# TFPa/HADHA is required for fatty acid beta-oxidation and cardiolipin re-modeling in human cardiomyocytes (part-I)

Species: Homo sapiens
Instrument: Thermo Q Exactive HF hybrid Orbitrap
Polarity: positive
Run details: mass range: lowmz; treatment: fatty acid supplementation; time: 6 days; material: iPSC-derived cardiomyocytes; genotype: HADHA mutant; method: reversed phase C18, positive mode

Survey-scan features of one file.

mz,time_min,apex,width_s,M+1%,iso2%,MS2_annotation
909.788,11.14,8.3e6,7,61,-,
988.926,11.14,2.7e6,6,-,-,
935.804,11.14,2.5e6,12,-,-,
149.023,11.21,3.5e7,12,-,-,C8H5O3+
722.681,11.22,2.6e6,4,55,14,
367.336,11.23,7.2e6,4,31,-,
982.880,11.23,4.6e6,4,72,34,TG 60:5; C63H112O6 [M+NH4]+
956.864,11.24,1.2e7,4,67,24,TG 58:4; C61H110O6 [M+NH4]+
961.819,11.24,3.3e6,5,63,25,
836.807,11.24,6.2e6,4,63,20,C53H102O5 [M+NH4]+
862.822,11.24,5.0e6,4,59,26,C55H104O5 [M+NH4]+
841.762,11.24,2.7e6,5,-,-,C53H102NaO5+
810.791,11.24,2.4e6,4,53,15,
163.133,11.32,3.0e6,22,-,-,
149.023,11.37,4.2e7,5,9,1,C8H5O3+
301.141,11.37,1.5e7,12,17,2,
380.279,11.37,4.0e6,48,-,-,C22H38NO4+
324.217,11.37,3.9e6,26,21,-,C18H30NO4+
413.266,11.37,3.9e6,9,30,-,
131.162,11.37,3.6e6,3,-,-,
149.023,11.44,3.4e7,7,-,-,C8H5O3+
911.804,11.45,4.0e6,5,63,19,
906.848,11.45,1.3e7,4,65,25,TG 54:1; C57H108O6 [M+NH4]+
932.864,11.45,9.8e6,4,70,30,TG 56:2; C59H110O6 [M+NH4]+
880.833,11.45,6.0e6,4,60,18,TG 52:0; C55H106O6 [M+NH4]+
958.879,11.45,3.8e6,5,77,43,TG 58:3; C61H112O6 [M+NH4]+
937.820,11.45,3.0e6,5,72,24,
131.162,11.49,3.4e6,8,-,-,
1076.014,11.59,9.5e6,5,-,-,
727.706,11.59,6.6e6,5,13,-,
369.379,11.59,5.4e6,4,-,-,
243.211,11.59,4.5e6,4,20,-,C18H27+
372.361,11.59,3.2e6,4,-,-,
386.378,11.59,2.9e6,4,33,-,C27H48N+
135.117,11.59,2.9e6,4,14,-,
707.671,11.61,2.3e6,4,-,-,
369.352,11.62,8.1e8,5,29,4,C27H45+
724.697,11.62,2.4e8,5,54,15,CE 22:1; C49H86O2 [M+NH4]+
729.652,11.62,2.0e7,6,56,15,
1077.018,11.62,8.6e6,5,41,10,
161.132,11.62,5.4e6,4,12,-,C12H17+
147.117,11.62,3.6e6,4,-,-,C11H15+
370.343,11.62,3.3e6,3,-,-,
175.148,11.62,3.1e6,4,-,-,C13H19+
257.226,11.62,2.6e6,4,-,-,
181.171,11.62,2.4e6,5,-,-,
149.133,11.62,2.2e6,4,-,-,
864.838,11.63,6.2e6,4,60,23,C55H106O5 [M+NH4]+
838.822,11.63,3.3e6,4,61,17,C53H104O5 [M+NH4]+
163.133,11.66,2.9e6,9,-,-,
131.162,11.67,3.3e6,11,-,-,
324.217,11.71,2.9e6,23,-,-,C18H30NO4+
163.133,11.71,2.9e6,4,-,-,
149.023,11.72,3.8e7,8,-,-,C8H5O3+
960.895,11.76,2.6e6,4,72,-,TG 58:2; C61H114O6 [M+NH4]+
301.141,11.84,1.5e7,25,17,2,
413.266,11.84,4.3e6,22,25,4,
131.162,11.84,3.6e6,5,-,-,
163.133,11.91,3.0e6,18,-,-,
149.023,11.93,4.9e7,10,-,-,C8H5O3+
131.162,11.96,3.9e6,8,-,-,
149.023,11.97,4.3e7,3,-,-,C8H5O3+
150.027,12.00,4.4e6,20,-,-,
141.000,12.04,3.8e6,229,6,-,
149.023,12.07,5.9e7,6,-,-,C8H5O3+
149.023,12.10,5.0e7,2,-,-,C8H5O3+
149.023,12.13,5.3e7,4,-,-,C8H5O3+
191.070,12.15,3.4e6,6,-,-,C11H11O3+
150.027,12.17,5.5e6,14,-,-,
163.133,12.20,2.9e6,9,-,-,
158.027,12.24,1.1e7,190,-,-,
131.162,12.27,5.1e6,22,5,-,
131.163,12.29,4.7e6,2,6,-,
279.159,12.30,1.2e8,61,18,2,
149.023,12.30,8.2e7,4,8,-,C8H5O3+
391.284,12.30,2.5e7,43,26,4,
366.264,12.30,2.4e7,44,22,-,C21H36NO4+
205.086,12.30,2.1e7,61,12,-,C12H13O3+
478.389,12.30,1.1e7,36,35,-,C29H52NO4+
380.279,12.30,8.9e6,52,25,-,C22H38NO4+
492.405,12.30,3.5e6,44,36,-,
352.248,12.30,2.6e6,55,-,-,C20H34NO4+
211.194,12.30,2.0e6,36,-,-,
369.352,12.34,7.2e7,2,28,4,C27H45+
1045.005,12.34,2.2e7,2,77,30,
1115.083,12.34,4.8e6,2,89,33,
1027.978,12.34,4.4e6,2,90,35,
1049.960,12.34,4.1e6,2,71,32,
659.634,12.34,3.6e6,2,50,-,
1129.099,12.34,2.0e6,2,88,33,
149.023,12.41,5.8e7,6,-,-,C8H5O3+
163.133,12.41,3.0e6,14,-,-,
163.133,12.47,2.8e6,2,-,-,
131.162,12.48,5.4e6,12,-,-,
149.023,12.50,5.9e7,3,-,-,C8H5O3+
209.081,12.52,4.1e6,25,12,-,
149.023,12.57,6.0e7,3,-,-,C8H5O3+
163.133,12.57,3.2e6,6,-,-,
130.159,12.66,6.3e7,64,9,-,C8H20N+
301.141,12.68,1.2e7,11,18,2,
228.105,12.68,3.0e6,27,11,6,C11H18NO2S+
413.266,12.68,2.6e6,13,26,3,
156.113,12.68,2.1e6,7,10,-,C7H14N3O+
226.951,12.69,6.2e6,2,4,-,
362.926,12.69,2.3e6,2,-,-,
430.914,12.69,2.2e6,2,-,-,
317.115,12.69,2.1e6,3,18,7,
186.058,12.70,1.9e7,3,6,3,
324.217,12.72,4.8e6,6,20,-,C18H30NO4+
